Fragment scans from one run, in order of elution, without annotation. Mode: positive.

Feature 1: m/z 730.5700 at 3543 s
339.3351 146
340.3426 201
341.3369 97
390.3219 655
391.3402 999
392.3202 454
711.6613 141
712.6874 233

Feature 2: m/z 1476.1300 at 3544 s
120.8649 53
148.1500 49
184.0735 999
220.0215 54
269.7002 46
275.1921 48
294.8885 56
303.7290 47
308.2915 50
364.4492 44
370.0625 56
522.1809 43
577.9728 50
750.9918 46
972.4311 47
1151.0326 179
1166.6205 51
1178.0773 51
1262.8051 62
1269.8511 104
1300.8905 88

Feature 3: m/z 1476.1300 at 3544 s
591.5978 71
603.7150 106
629.6403 52
630.6672 72
631.6862 147
632.6380 54
705.2063 80
718.7876 64
724.7089 94
732.6693 213
744.7761 148
746.0385 70
746.7876 103
747.9474 48
758.7431 85
771.6747 63
772.8472 130
774.6754 999
800.7827 88
995.8065 44
996.9069 94
1458.5864 46

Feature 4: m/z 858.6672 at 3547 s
673.7877 999
799.8278 88
800.7623 238
840.8785 160

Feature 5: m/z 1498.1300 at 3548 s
339.3766 46
390.3596 105
603.6880 44
604.7764 62
605.7259 44
629.6697 785
655.6451 955
702.6076 151
728.6870 212
745.0058 53
746.0082 48
746.7354 61
753.7510 59
770.6654 659
771.7203 50
796.6389 999
1018.8374 134

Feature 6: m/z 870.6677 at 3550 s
685.8280 999
812.8401 781
853.0797 118

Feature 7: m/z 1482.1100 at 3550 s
339.3665 108
390.3639 447
391.2118 317
392.3941 90
720.7473 400
721.7642 333
722.7833 111
728.6225 424
729.6846 545
730.8217 207
735.6591 95
752.7123 719
753.7092 999
754.6808 676
760.7201 206
761.6558 130
779.6614 95
780.6601 100
978.1211 115
979.0319 176
1002.1421 245
1003.0151 123

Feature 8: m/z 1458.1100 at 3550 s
339.3484 120
340.3380 117
341.3253 71
390.3034 426
391.4129 291
392.3419 66
587.6989 176
588.6998 153
589.6847 101
615.8094 74
703.6449 54
704.7219 86
711.7374 65
728.6205 803
729.6617 999
730.6490 623
753.6907 76
754.7561 129
755.7251 105
756.5972 70
977.9956 246
979.0323 238

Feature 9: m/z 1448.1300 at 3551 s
364.3038 50
578.7474 61
579.7006 85
603.7030 765
604.6863 999
605.6393 714
606.7269 63
702.7357 121
703.6691 222
704.8033 151
718.9137 44
719.6664 92
720.6934 144
728.6466 43
744.8102 470
745.6952 828
746.7216 573
927.9237 40
968.0392 149
969.0642 105
1092.1354 65
1307.2709 55

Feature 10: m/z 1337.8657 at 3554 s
596.4851 125
622.6874 101
627.2566 64
646.6373 81
648.7138 146
770.8527 999
772.0492 90
772.8695 140
786.8668 113
798.9415 135
800.8613 489
954.9802 42
971.8031 265
973.1062 107
976.0042 195
1245.2552 41
1275.1653 82
1280.1287 269
1293.7244 207
1308.1737 96
1320.2695 513

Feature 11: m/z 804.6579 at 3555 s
184.0735 999
185.0771 207
186.0779 146

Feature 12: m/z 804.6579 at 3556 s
184.0617 999
185.0814 173
186.1208 164
318.3867 44
605.7288 81
606.6888 51
619.7316 845
620.6198 42
621.7903 46
642.6781 223
663.7262 140
706.5098 45
745.1421 77
745.8156 251
746.8169 98
761.7791 66
786.7396 350
787.6635 64

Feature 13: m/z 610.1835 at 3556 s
149.0451 455
167.0556 164
221.0846 452
225.0432 80
239.0952 306
266.9994 114
281.0515 252
285.0100 999
299.0621 476
344.9768 161
355.0704 665
400.9853 230
415.0370 53
418.9958 187

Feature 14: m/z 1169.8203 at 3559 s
441.3215 116
497.5805 108
553.9576 84
564.9940 260
582.3781 225
608.3916 94
613.3865 358
630.8390 110
648.6714 75
675.6450 339
683.6227 210
744.8685 439
759.9961 237
771.9955 200
800.8311 275
846.0084 280
897.6537 113
949.8853 444
986.8850 276
1008.0441 428
1110.7872 173
1151.8696 999

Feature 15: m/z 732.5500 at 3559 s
184.0908 344
340.3674 50
341.3521 53
390.3741 86
391.3629 178
392.3747 240
393.3763 161
394.4395 45
591.6412 999
713.7334 55
714.7540 80

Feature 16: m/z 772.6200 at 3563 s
184.0911 999
185.0656 117
629.6872 54
630.6819 86
631.6782 687

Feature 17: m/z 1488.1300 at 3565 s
390.2817 63
603.6757 44
617.6411 111
618.6562 329
718.7341 112
729.8588 106
744.7617 999
745.7500 59
758.7349 359
759.6725 124
760.7507 416
770.8947 99
786.7534 154
927.8162 123
1008.6802 48
1429.2139 52

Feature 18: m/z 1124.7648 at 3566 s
270.1140 108
334.3679 86
382.4439 111
446.1024 109
496.2960 63
504.1844 67
512.0610 154
513.1146 64
514.5831 104
522.2594 113
538.4919 999
540.2468 79
605.6804 82
638.8831 421
801.1008 132
813.8419 68
854.4784 65
884.7753 91
912.7593 70
952.8871 136
962.9244 355
1107.9835 64

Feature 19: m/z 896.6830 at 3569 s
280.1460 66
294.0608 472
309.3693 90
320.1930 89
530.6591 75
558.5448 75
599.5603 62
630.8066 53
647.7130 50
672.5040 58
673.8792 49
702.8141 259
711.7589 814
751.4724 51
754.8412 95
766.5444 67
836.7579 53
837.6748 132
838.9132 999
839.9915 50
878.9570 335
880.0525 187

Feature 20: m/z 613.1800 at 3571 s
149.0449 272
221.0844 282
222.0848 202
223.0807 157
239.0950 197
240.0960 136
241.0916 128
282.0519 106
285.0096 227
286.0100 251
287.0069 208
288.0071 114
299.0617 149
300.0625 181
301.0589 174
355.0701 423
356.0705 800
357.0677 947
358.0678 999
402.9822 111
403.9822 131
418.0355 126

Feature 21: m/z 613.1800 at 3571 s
221.1218 41
281.0642 46
283.0305 58
355.0931 416
356.0786 835
357.0694 999
358.0736 964
372.1141 46
373.1068 57
374.1145 66
580.2611 171
596.0889 92

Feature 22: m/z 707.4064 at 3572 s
184.0631 485
185.0211 44
322.1220 333
333.3806 274
350.7676 56
351.4081 999
366.3954 55
367.3531 50
441.3152 84
563.7805 56
564.7358 113
565.6664 495
566.6320 165
587.7291 144
609.7198 231
688.6910 82
690.3175 764

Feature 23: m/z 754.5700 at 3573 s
363.3667 89
364.3456 180
365.3600 265
390.3288 999
391.3376 713
392.3259 411
393.3346 77
587.6870 42
613.6558 641
695.6163 45
736.6963 358

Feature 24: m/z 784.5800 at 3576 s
184.0421 623
643.6621 999
724.6200 170
725.6276 304

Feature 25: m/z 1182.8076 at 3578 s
341.0376 130
493.4322 204
500.5238 217
553.3099 418
554.3038 236
579.2675 204
580.6842 484
679.5085 192
696.8977 417
702.6252 242
738.4178 186
771.9434 133
782.7792 228
786.8066 292
823.3002 122
859.0519 148
1002.0933 270
1021.0109 616
1064.8254 130
1091.5220 184
1129.2365 205
1165.0302 999

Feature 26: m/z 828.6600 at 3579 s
184.0620 801
184.9803 101
186.1609 55
629.7113 74
643.7571 999
666.8025 111
687.8473 76
768.8621 47
769.8402 137
770.8015 625
810.2518 56
810.9053 450
812.0085 64

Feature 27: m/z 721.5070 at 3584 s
184.0623 999
185.0789 208
580.6351 97
581.7052 198
663.6058 136

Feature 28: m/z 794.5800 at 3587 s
184.0414 375
611.6249 43
653.7004 330
735.6079 999
751.5668 96

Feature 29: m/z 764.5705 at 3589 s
102.1278 101
184.0734 999
185.0771 249
186.0776 127
264.2686 167

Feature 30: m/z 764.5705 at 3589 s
184.0323 999
185.0959 345
186.0423 93
264.3222 390
390.2305 41
579.7495 96
584.6665 825
586.7478 105
602.7103 234
663.5916 56
665.6544 76

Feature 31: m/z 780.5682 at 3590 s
388.4218 192
389.3837 350
390.4080 416
391.4157 322
392.4359 384
393.3748 284
394.3025 107
416.3921 120
417.3987 163
418.4236 212
419.3681 144
600.7125 382
602.7128 65
611.7286 87
618.8073 170
639.6897 999
663.5695 66
721.6377 235
737.6611 82
762.0168 56
762.8098 399
763.8407 58

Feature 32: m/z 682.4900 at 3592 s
584.7885 42
622.2714 52
629.6444 42
646.6667 148
652.3104 41
664.6805 999
665.6353 591

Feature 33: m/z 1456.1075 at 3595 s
339.3448 82
364.3832 100
365.3822 53
390.4189 265
587.6742 126
710.7137 79
728.0799 87
728.7097 999
729.7214 44
754.7974 69
951.0811 66
976.8922 165

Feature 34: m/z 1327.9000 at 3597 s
327.1878 49
439.1419 48
495.3854 186
496.3896 175
497.4580 68
551.4269 207
552.4382 180
553.4725 147
607.4054 214
608.4973 385
609.5287 256
663.6018 537
664.6155 999
665.6173 555
1308.9075 47

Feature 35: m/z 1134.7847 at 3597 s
264.3069 81
532.4608 93
574.4527 60
617.7801 128
628.8121 238
629.8553 548
630.8546 510
631.6172 73
632.8712 91
646.7234 324
647.9901 675
648.8269 999
675.0401 83
790.7126 94
793.0652 138
809.9758 148
811.0345 187
970.8031 147
972.8325 482
1073.4182 63
1117.1981 122
1117.9569 188

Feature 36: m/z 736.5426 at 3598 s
184.0735 983
185.0772 229
186.0784 87
292.3002 999
495.2666 45
551.3316 56
607.3902 45

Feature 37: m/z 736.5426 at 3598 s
184.0791 496
185.1376 128
292.3007 623
663.5297 999
718.6260 49

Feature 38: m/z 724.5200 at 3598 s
184.1044 91
361.3949 78
364.3590 108
386.4222 73
390.4153 47
663.6138 210
664.5818 159
665.5940 467
681.6318 999
706.7069 69

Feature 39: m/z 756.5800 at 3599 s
184.0734 999
365.3054 489
366.3084 804
367.3113 576
390.2791 87
391.2783 107
392.2825 63

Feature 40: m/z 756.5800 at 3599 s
365.3582 140
366.3414 264
367.3414 185
390.3176 638
391.3041 999
392.3032 561
615.7114 56
738.6619 338

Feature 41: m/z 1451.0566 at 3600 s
340.3511 110
563.6869 490
564.7637 138
580.7676 254
590.6215 125
605.9064 307
606.6431 999
607.7326 562
608.9662 116
703.6705 234
704.6381 226
705.8047 142
723.7485 132
730.7479 240
731.7853 382
747.7889 685
749.1146 409
749.9790 383
847.7225 116
929.8129 176
971.2841 198
971.9150 299

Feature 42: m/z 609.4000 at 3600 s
439.1967 41
440.2055 179
441.2095 268
495.2589 128
496.2687 466
497.2722 999
552.3309 53
553.3350 226

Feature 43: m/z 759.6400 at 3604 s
184.0818 999
618.7660 297
741.8527 155

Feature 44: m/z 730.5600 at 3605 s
339.3131 164
340.3179 213
341.3020 100
364.3244 545
365.3066 810
366.3065 511
367.2871 139
390.3369 680
391.3179 999
392.2954 622
393.3110 155
394.3586 65
589.6323 835
711.6448 204
712.6554 452

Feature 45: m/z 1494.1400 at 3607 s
184.0733 999
185.0767 87
495.2403 60
605.5503 174
606.5532 246
607.3749 46
607.5551 104
1053.8649 41
1269.8749 88
1298.5493 48

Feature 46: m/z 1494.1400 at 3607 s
605.6233 665
606.7241 999
607.6622 474
746.6486 404
747.6539 640
748.6533 349

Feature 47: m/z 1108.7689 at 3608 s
288.1208 308
445.4051 175
480.4245 60
496.2162 125
504.3420 79
522.3859 325
603.7333 147
605.0303 167
614.7720 97
622.0369 137
622.8698 216
723.4534 236
784.8868 215
826.8972 245
842.4851 95
925.6433 222
929.1372 357
942.0090 224
946.8298 315
1048.0822 89
1066.2861 282
1091.1644 999

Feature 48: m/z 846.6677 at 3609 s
184.1074 90
659.8748 65
660.7698 270
661.7280 999
787.7054 63
788.8761 353
828.7836 202
829.9193 47

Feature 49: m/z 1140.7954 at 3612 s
288.1859 538
412.4543 312
534.5531 499
536.4919 840
566.5237 999
579.5094 336
603.7584 307
652.9729 885
654.8770 718
762.7791 349
780.7031 620
816.2334 669
816.8837 527
942.9900 540
979.1011 636
985.9164 495
1082.0051 897
1098.0275 366
1105.2035 397
1108.9558 366
1113.8827 510
1123.0457 724

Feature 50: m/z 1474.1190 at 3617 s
364.3419 48
390.3082 74
587.6255 48
605.6245 999
631.7703 50
728.6237 450
746.6320 517
969.0385 52
994.9498 105

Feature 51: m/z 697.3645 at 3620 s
305.3820 166
323.3320 999
340.0413 273
678.7704 43
680.3036 856

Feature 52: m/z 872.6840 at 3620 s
131.0375 45
143.1814 49
165.0760 44
184.0734 999
309.2792 153
435.7705 47
512.0446 49
620.8693 42
687.6324 101

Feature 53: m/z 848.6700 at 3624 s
184.1216 999
185.1987 85
262.3095 71
510.5927 65
520.4690 59
564.4528 69
661.8868 71
663.7955 436
665.6925 269
707.8070 131
732.7131 66
735.0673 46
747.8252 46
749.8167 49
773.7267 82
788.8485 74
789.7572 691
790.7747 734
791.5168 93
821.8159 49
830.9449 432
831.9092 216

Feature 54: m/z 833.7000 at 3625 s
184.0314 999
185.0354 285
186.0421 95
648.7150 40
774.6472 166
815.8180 152

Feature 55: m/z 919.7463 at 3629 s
184.0735 999
356.1050 112
357.1080 136
358.1109 73

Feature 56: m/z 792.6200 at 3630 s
184.0735 999
185.0772 405
186.0778 393
187.0811 91
264.2691 42
651.5325 48

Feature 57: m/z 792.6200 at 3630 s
184.0651 999
185.0901 560
186.1194 587
187.1313 99
264.2792 158
607.7908 85
612.7057 273
630.8110 63
651.6564 454
733.6440 716
749.6345 487
774.8868 89

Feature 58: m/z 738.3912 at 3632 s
264.2315 135
266.2958 120
267.2520 135
293.3498 165
349.2889 46
390.3239 79
400.3152 76
455.4031 56
482.5064 51
558.8116 161
575.5984 59
576.6700 60
597.5412 56
663.5446 954
664.3550 50
665.7457 54
695.5776 999
703.7765 45
720.7189 88

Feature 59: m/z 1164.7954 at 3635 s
282.2830 109
311.3555 75
339.1280 58
422.9224 255
512.5778 171
524.2072 442
526.5131 407
561.4879 188
562.4237 204
587.3076 64
588.3981 927
613.7534 206
735.5034 94
798.5676 311
841.1039 459
903.1030 313
968.4192 104
1003.2122 193
1062.9747 357
1107.2128 376
1143.7012 74
1147.2097 999

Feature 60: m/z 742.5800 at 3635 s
339.3257 108
353.3677 250
378.3628 100
390.3424 999
404.3778 643
601.6289 96
724.6747 294

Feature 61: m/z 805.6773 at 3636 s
183.9868 999
620.7490 49
746.8112 50
747.6952 111
787.7789 133

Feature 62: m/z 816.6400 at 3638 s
184.0543 999
185.0414 232
186.0602 113
631.7831 143

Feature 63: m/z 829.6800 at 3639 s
184.1032 999
770.7056 157
811.8291 449

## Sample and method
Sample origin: Homo sapiens
Mass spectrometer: LTQ Orbitrap Velos
Sample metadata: material: primary human airway epithelial cells; time: 36 h; extract: MPLEx chloroform/methanol, lipid phase; treatment: icMERS-CoV infection; method: lipidomics, positive mode, LC-MS/MS, LTQ Orbitrap Velos
Data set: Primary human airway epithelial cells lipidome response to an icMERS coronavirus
